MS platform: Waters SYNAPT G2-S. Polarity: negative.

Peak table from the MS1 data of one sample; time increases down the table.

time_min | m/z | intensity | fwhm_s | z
12.18 | 237.944 | 4.2e2 | 84 | -
12.23 | 138.020 | 3.9e2 | 76 | -
12.23 | 239.066 | 3.1e2 | 24 | -
12.23 | 225.955 | 2.9e2 | 105 | -
12.23 | 144.045 | 2.3e2 | 160 | -
12.23 | 242.082 | 1.3e2 | 28 | -
12.23 | 792.768 | 9.7e1 | 36 | -
12.31 | 321.209 | 1.5e3 | 40 | -
12.31 | 324.889 | 3.7e2 | 107 | -
12.31 | 812.680 | 1.7e2 | 40 | -
12.31 | 294.181 | 1.6e2 | 23 | -
12.31 | 278.971 | 1.5e2 | 28 | -
12.37 | 804.730 | 5.8e2 | 44 | -
12.37 | 528.849 | 2.7e2 | 64 | -
12.37 | 341.003 | 2.2e2 | 41 | -
12.37 | 340.861 | 2.1e2 | 20 | -
12.37 | 180.922 | 1.7e2 | 28 | -
12.43 | 586.802 | 2.7e2 | 67 | -
12.43 | 205.937 | 1.8e2 | 33 | -
12.43 | 824.717 | 1.5e2 | 52 | -
12.43 | 326.901 | 1.4e2 | 31 | -
12.51 | 322.213 | 2.9e2 | 48 | -
12.51 | 836.683 | 2.8e2 | 33 | -
12.51 | 167.033 | 2.3e2 | 40 | -
12.51 | 360.971 | 1.8e2 | 71 | -
12.56 | 810.683 | 2.9e2 | 48 | -
12.56 | 653.799 | 1.6e2 | 28 | -
12.56 | 450.827 | 1.3e2 | 28 | -
12.56 | 827.727 | 1.3e2 | 28 | -
12.64 | 381.230 | 7.4e2 | 36 | -
12.64 | 142.997 | 3.2e2 | 72 | -
12.64 | 491.356 | 3.0e2 | 48 | -
12.64 | 836.691 | 2.3e2 | 41 | -
12.64 | 686.740 | 2.1e2 | 69 | -
12.64 | 244.974 | 2.0e2 | 84 | -
12.64 | 172.941 | 1.9e2 | 64 | -
12.70 | 157.012 | 6.5e2 | 127 | -
12.70 | 474.839 | 5.7e2 | 51 | -
12.70 | 121.029 | 3.7e2 | 61 | -
12.70 | 274.884 | 2.9e2 | 71 | -
12.70 | 746.798 | 2.8e2 | 48 | -
12.70 | 185.006 | 1.8e2 | 25 | -
12.70 | 518.814 | 1.6e2 | 25 | -
12.70 | 506.783 | 1.5e2 | 36 | -
12.78 | 824.794 | 5.6e2 | 33 | -
12.78 | 814.778 | 4.3e2 | 28 | -
12.78 | 213.038 | 3.7e2 | 40 | -
12.78 | 271.063 | 3.6e2 | 63 | -
12.78 | 642.757 | 3.6e2 | 44 | -
12.78 | 846.734 | 3.3e2 | 28 | -
12.78 | 845.748 | 1.8e2 | 36 | -
12.84 | 213.015 | 8.5e2 | 56 | -
12.84 | 254.905 | 5.8e2 | 76 | -
12.84 | 149.995 | 2.5e2 | 33 | -
12.84 | 658.734 | 2.2e2 | 63 | -
12.84 | 684.741 | 2.1e2 | 61 | -
12.89 | 389.161 | 4.7e2 | 31 | -
12.89 | 335.225 | 4.5e2 | 61 | -
12.89 | 356.159 | 4.1e2 | 28 | -
12.89 | 246.038 | 3.4e2 | 104 | -
12.89 | 798.705 | 2.1e2 | 76 | -
12.89 | 151.012 | 1.9e2 | 44 | -
12.97 | 134.061 | 4.5e2 | 72 | -
12.97 | 292.985 | 3.9e2 | 112 | -
12.97 | 586.801 | 2.9e2 | 32 | -
12.97 | 181.049 | 2.2e2 | 36 | -
12.97 | 311.204 | 1.6e2 | 15 | -
13.03 | 470.893 | 4.2e2 | 59 | -
13.03 | 196.024 | 4.1e2 | 53 | -
13.03 | 338.865 | 4.0e2 | 71 | -
13.03 | 209.079 | 3.9e2 | 76 | -
13.03 | 712.744 | 2.9e2 | 35 | -
13.03 | 197.963 | 2.8e2 | 56 | -
13.03 | 236.960 | 2.2e2 | 36 | -
13.03 | 180.925 | 1.5e2 | 28 | -
13.17 | 628.786 | 3.4e2 | 51 | -
13.17 | 848.710 | 2.7e2 | 44 | -
13.24 | 500.841 | 1.6e3 | 63 | -
13.24 | 706.800 | 1.2e3 | 15 | -
13.24 | 293.178 | 1.0e3 | 173 | -
13.24 | 279.163 | 1.0e3 | 20 | -
13.24 | 339.200 | 7.1e2 | 40 | -
13.24 | 183.012 | 6.8e2 | 28 | -
13.24 | 654.788 | 4.1e2 | 35 | -
13.24 | 721.784 | 3.9e2 | 16 | -
13.24 | 490.814 | 3.8e2 | 76 | -
13.24 | 600.777 | 3.7e2 | 48 | -
13.24 | 726.721 | 3.6e2 | 56 | -
13.24 | 239.067 | 3.3e2 | 31 | -
13.24 | 256.901 | 3.3e2 | 40 | -
13.24 | 125.928 | 3.1e2 | 28 | -
13.24 | 265.950 | 2.7e2 | 76 | -
13.24 | 307.193 | 2.3e2 | 71 | -
13.30 | 348.894 | 2.2e3 | 15 | -
13.30 | 568.828 | 2.1e3 | 20 | -
13.30 | 804.736 | 1.6e3 | 12 | -
13.30 | 610.812 | 1.2e3 | 23 | -
13.30 | 321.209 | 1.1e3 | 23 | -
13.30 | 432.855 | 1.0e3 | 40 | -
13.30 | 196.946 | 9.9e2 | 51 | -
